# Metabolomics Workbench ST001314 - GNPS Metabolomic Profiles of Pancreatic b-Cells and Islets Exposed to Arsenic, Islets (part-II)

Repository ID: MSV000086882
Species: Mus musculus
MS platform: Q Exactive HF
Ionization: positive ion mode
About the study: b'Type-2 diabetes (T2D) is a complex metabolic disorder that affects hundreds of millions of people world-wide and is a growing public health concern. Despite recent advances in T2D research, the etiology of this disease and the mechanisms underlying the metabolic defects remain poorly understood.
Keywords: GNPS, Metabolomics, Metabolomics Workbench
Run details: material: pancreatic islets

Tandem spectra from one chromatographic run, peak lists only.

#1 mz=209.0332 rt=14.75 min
ion 84.9596: 100, ion 162.9950: 24, ion 102.9702: 15, ion 144.9837: 8, ion 177.0077: 6, ion 100.9583: 5, ion 162.9594: 4, ion 120.9808: 4, ion 181.0042: 3, ion 98.9861: 3

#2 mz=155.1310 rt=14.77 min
ion 113.0188: 100, ion 141.0135: 54, ion 60.0809: 39, ion 106.9435: 37, ion 108.9590: 37, ion 127.0344: 12, ion 122.9749: 11, ion 99.0032: 10, ion 123.0035: 9, ion 120.9588: 6

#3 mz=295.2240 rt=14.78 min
ion 295.2263: 100, ion 60.0809: 80, ion 248.8996: 18, ion 266.9114: 12, ion 84.9598: 12, ion 192.9101: 9, ion 174.8998: 8, ion 236.8790: 6, ion 280.9224: 6, ion 250.8959: 6

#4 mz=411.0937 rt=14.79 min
ion 411.0933: 100, ion 343.1309: 39, ion 379.2493: 7, ion 344.1335: 3, ion 393.2594: 1

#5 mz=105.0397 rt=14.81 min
ion 88.0756: 100, ion 70.0651: 62, ion 60.0444: 13, ion 52.9825: 5

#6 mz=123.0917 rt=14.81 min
ion 123.0940: 100, ion 106.9435: 43, ion 108.9591: 24, ion 93.9354: 8, ion 60.9380: 6, ion 59.9304: 6, ion 94.9436: 5, ion 120.9598: 5, ion 77.9406: 4, ion 81.0700: 3

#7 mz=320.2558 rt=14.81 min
ion 320.2556: 100, ion 247.1216: 2, ion 84.9595: 2, ion 173.0794: 1, ion 265.1366: 1, ion 80.0594: 1, ion 275.1154: 1, ion 293.1284: 1, ion 145.0675: 1, ion 90.9770: 1

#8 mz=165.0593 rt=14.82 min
ion 84.9596: 100, ion 120.0199: 67, ion 106.9637: 55, ion 104.9481: 54, ion 121.0163: 34, ion 138.0305: 14, ion 102.0094: 13, ion 102.9701: 13, ion 70.9801: 13, ion 91.9398: 13

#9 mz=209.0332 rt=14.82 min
ion 84.9596: 100, ion 162.9943: 24, ion 102.9702: 15, ion 144.9836: 7, ion 177.0065: 6, ion 100.9580: 4, ion 162.9589: 4, ion 120.9805: 3, ion 181.0025: 3, ion 98.9865: 3

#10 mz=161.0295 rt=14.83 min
ion 115.0146: 100, ion 129.0302: 97, ion 127.0346: 42, ion 113.0190: 14, ion 133.0248: 13, ion 96.9376: 9, ion 147.0414: 9, ion 146.9738: 7, ion 147.0152: 6, ion 97.0037: 5

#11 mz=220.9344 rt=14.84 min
ion 90.9766: 100, ion 106.0861: 33, ion 84.9596: 20, ion 175.0270: 12, ion 192.9829: 12, ion 165.0562: 5, ion 189.0443: 5, ion 207.0556: 4, ion 207.0051: 4, ion 163.0281: 3

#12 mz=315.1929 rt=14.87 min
ion 315.1927: 100, ion 60.0807: 4, ion 301.0595: 4, ion 140.1431: 4, ion 84.9592: 4, ion 268.8735: 3, ion 286.8841: 2, ion 187.1113: 2, ion 57.0703: 2, ion 219.1922: 2

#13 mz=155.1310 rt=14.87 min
ion 113.0188: 100, ion 141.0136: 56, ion 60.0810: 44, ion 108.9590: 42, ion 106.9435: 40, ion 127.0346: 14, ion 122.9749: 12, ion 99.0033: 11, ion 123.0036: 11, ion 124.9543: 6

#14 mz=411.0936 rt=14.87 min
ion 411.0932: 100, ion 343.1303: 16, ion 388.2264: 1, ion 379.2574: 1

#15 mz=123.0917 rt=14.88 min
ion 123.0938: 100, ion 106.9434: 47, ion 108.9591: 24, ion 93.9356: 9, ion 60.9382: 8, ion 94.9435: 6, ion 59.9304: 6, ion 77.9409: 4, ion 120.9592: 4, ion 81.0696: 3

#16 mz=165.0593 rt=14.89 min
ion 84.9596: 100, ion 120.0199: 76, ion 104.9481: 62, ion 106.9636: 57, ion 121.0163: 37, ion 138.0305: 16, ion 91.9397: 15, ion 102.9700: 14, ion 152.9688: 14, ion 102.0092: 13

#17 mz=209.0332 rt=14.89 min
ion 84.9596: 100, ion 162.9947: 24, ion 102.9701: 14, ion 144.9833: 8, ion 177.0066: 6, ion 100.9582: 6, ion 162.9591: 4, ion 120.9805: 4, ion 98.9865: 3, ion 116.9829: 3

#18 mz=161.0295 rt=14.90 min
ion 115.0145: 100, ion 129.0301: 98, ion 127.0345: 41, ion 113.0189: 14, ion 133.0247: 12, ion 147.0406: 9, ion 96.9375: 9, ion 147.0146: 7, ion 146.9739: 7, ion 97.0037: 6

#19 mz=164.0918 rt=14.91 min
ion 119.0188: 100, ion 99.9350: 84, ion 117.9456: 62, ion 104.9632: 51, ion 101.0082: 45, ion 88.9682: 26, ion 131.9612: 26, ion 68.9822: 19, ion 132.9580: 19, ion 87.9714: 16

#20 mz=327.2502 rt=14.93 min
ion 327.2506: 100, ion 310.3100: 29, ion 98.9841: 13, ion 174.9916: 4, ion 313.2043: 2, ion 84.9598: 1, ion 217.7570: 1, ion 250.9982: 1, ion 248.9041: 1, ion 60.0803: 1

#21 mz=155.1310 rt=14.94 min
ion 113.0188: 100, ion 141.0135: 55, ion 60.0809: 45, ion 108.9590: 45, ion 106.9434: 44, ion 127.0342: 13, ion 122.9748: 13, ion 123.0036: 10, ion 99.0032: 10, ion 124.9542: 6

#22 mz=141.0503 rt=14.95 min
ion 127.0343: 100, ion 113.0188: 70, ion 95.0088: 9, ion 96.9627: 7, ion 127.0128: 4, ion 123.0556: 3, ion 99.0031: 3, ion 82.9471: 3, ion 76.1045: 2

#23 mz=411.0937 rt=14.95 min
ion 411.0934: 100, ion 343.1304: 12, ion 379.2443: 2, ion 343.2144: 1, ion 388.2260: 1, ion 388.7416: 1, ion 180.9231: 1

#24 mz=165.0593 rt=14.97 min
ion 84.9597: 100, ion 120.0200: 78, ion 104.9482: 60, ion 106.9638: 58, ion 121.0164: 38, ion 138.0305: 16, ion 70.9802: 14, ion 91.9399: 14, ion 102.0094: 14, ion 102.9703: 14

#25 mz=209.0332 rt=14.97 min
ion 84.9597: 100, ion 162.9946: 23, ion 102.9702: 15, ion 144.9831: 7, ion 177.0068: 6, ion 100.9581: 5, ion 162.9591: 4, ion 98.9867: 3, ion 120.9808: 3, ion 116.9829: 3

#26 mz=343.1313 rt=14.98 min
ion 343.1309: 100, ion 311.1912: 11, ion 293.1781: 5, ion 240.2341: 5, ion 329.2007: 4, ion 283.1587: 2, ion 315.8877: 2, ion 84.9594: 2, ion 325.2073: 1, ion 297.8753: 1

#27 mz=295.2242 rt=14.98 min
ion 295.2272: 100, ion 60.0810: 81, ion 248.9001: 20, ion 266.9128: 13, ion 84.9602: 12, ion 174.9007: 10, ion 192.9116: 9, ion 280.9240: 8, ion 236.8770: 7, ion 250.8933: 7

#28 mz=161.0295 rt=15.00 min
ion 115.0144: 100, ion 129.0301: 99, ion 127.0345: 44, ion 113.0189: 14, ion 133.0247: 13, ion 96.9375: 11, ion 147.0407: 9, ion 147.0146: 7, ion 146.9742: 7, ion 97.0038: 5

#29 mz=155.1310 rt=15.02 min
ion 113.0189: 100, ion 141.0136: 55, ion 108.9591: 45, ion 60.0810: 45, ion 106.9435: 41, ion 127.0345: 14, ion 122.9750: 13, ion 99.0036: 11, ion 123.0036: 10, ion 120.9593: 7

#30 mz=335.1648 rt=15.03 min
ion 303.1468: 100, ion 204.0890: 83, ion 321.2258: 60, ion 303.2246: 55, ion 84.9597: 45, ion 109.1012: 40, ion 89.0605: 38, ion 95.0851: 38, ion 90.9766: 38, ion 275.1538: 38
